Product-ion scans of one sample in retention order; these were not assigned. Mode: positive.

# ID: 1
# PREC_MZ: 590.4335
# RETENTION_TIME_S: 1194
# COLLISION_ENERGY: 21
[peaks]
102.1276, 100.0%;
290.0680, 14.0%;
330.8446, 18.1%;
371.9644, 15.2%;
416.4779, 16.4%;
482.1609, 16.2%;
590.4310, 35.2%

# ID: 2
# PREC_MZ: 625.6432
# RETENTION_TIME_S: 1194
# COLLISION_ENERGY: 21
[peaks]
88.1120, 100.0%;
101.9933, 23.5%;
111.0273, 23.5%;
153.0037, 21.5%;
402.9082, 21.0%;
504.2384, 20.8%;
513.2556, 35.9%;
556.7796, 21.2%;
569.3201, 36.6%;
625.6357, 62.2%

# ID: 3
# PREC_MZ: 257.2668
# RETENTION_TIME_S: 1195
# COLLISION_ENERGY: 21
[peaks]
94.9313, 0.8%;
195.0125, 2.8%;
196.0051, 1.4%;
257.2668, 100.0%

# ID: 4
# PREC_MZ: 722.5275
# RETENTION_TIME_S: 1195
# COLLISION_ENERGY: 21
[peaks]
120.0141, 2.4%;
471.5004, 2.7%;
493.3851, 3.1%;
495.2664, 10.2%;
551.3276, 21.7%;
607.3898, 32.2%;
608.3984, 2.4%;
663.4521, 34.3%;
682.7302, 2.5%;
722.5259, 100.0%

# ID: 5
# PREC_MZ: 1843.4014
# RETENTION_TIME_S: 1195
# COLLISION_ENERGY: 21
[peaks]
180.4387, 83.8%;
203.4943, 86.7%;
217.6046, 100.0%;
295.5720, 89.3%;
395.0375, 85.4%;
546.7951, 97.3%;
589.7749, 84.0%;
1307.9441, 85.3%;
1437.9939, 89.5%;
1780.9188, 98.4%

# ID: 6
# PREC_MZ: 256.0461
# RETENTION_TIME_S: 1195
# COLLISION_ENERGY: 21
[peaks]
88.0757, 7.4%;
125.1074, 10.2%;
194.0093, 67.9%;
256.0460, 100.0%

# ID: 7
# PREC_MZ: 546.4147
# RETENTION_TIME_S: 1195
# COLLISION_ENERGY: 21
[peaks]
62.9100, 29.7%;
64.0514, 26.4%;
69.9829, 32.7%;
79.9525, 30.2%;
111.9146, 27.6%;
156.1385, 100.0%;
241.7914, 28.3%;
277.7738, 27.0%;
278.7117, 27.9%;
391.4272, 27.0%

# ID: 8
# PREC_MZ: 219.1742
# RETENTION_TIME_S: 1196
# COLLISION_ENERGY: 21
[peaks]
83.9878, 2.5%;
85.9130, 2.4%;
154.0094, 2.3%;
199.1017, 2.7%;
219.1743, 100.0%

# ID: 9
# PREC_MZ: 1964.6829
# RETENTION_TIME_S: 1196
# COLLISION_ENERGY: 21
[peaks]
151.2522, 87.2%;
163.8380, 100.0%;
202.2369, 94.6%;
238.9963, 95.0%;
386.4170, 93.1%;
509.4955, 99.7%;
701.4183, 96.6%;
1664.7849, 99.1%

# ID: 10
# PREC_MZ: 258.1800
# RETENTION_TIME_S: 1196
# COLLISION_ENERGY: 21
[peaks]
196.0048, 4.5%;
202.0898, 5.7%;
258.1790, 100.0%

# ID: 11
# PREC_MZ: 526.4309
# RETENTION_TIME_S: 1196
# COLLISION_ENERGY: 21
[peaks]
89.0597, 47.5%;
108.8864, 19.1%;
121.9176, 19.1%;
133.0860, 49.0%;
235.2352, 19.5%;
327.2014, 56.3%;
453.0274, 18.6%;
494.7340, 24.7%;
497.1685, 20.2%;
526.4271, 100.0%

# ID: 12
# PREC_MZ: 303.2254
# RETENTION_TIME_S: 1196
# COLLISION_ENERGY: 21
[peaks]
63.0882, 6.5%;
88.1120, 10.3%;
102.1276, 100.0%;
243.1378, 5.3%

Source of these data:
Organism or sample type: Homo sapiens; human cytomegalovirus
Acquired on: Thermo Orbitrap Exploris 240
Strain: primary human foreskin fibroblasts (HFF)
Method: positive mode, reversed phase C18
Time: 72 hours post infection
Treatment: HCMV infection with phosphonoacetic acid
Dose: 100 ug/mL
Material: cultured primary fibroblast cells
Data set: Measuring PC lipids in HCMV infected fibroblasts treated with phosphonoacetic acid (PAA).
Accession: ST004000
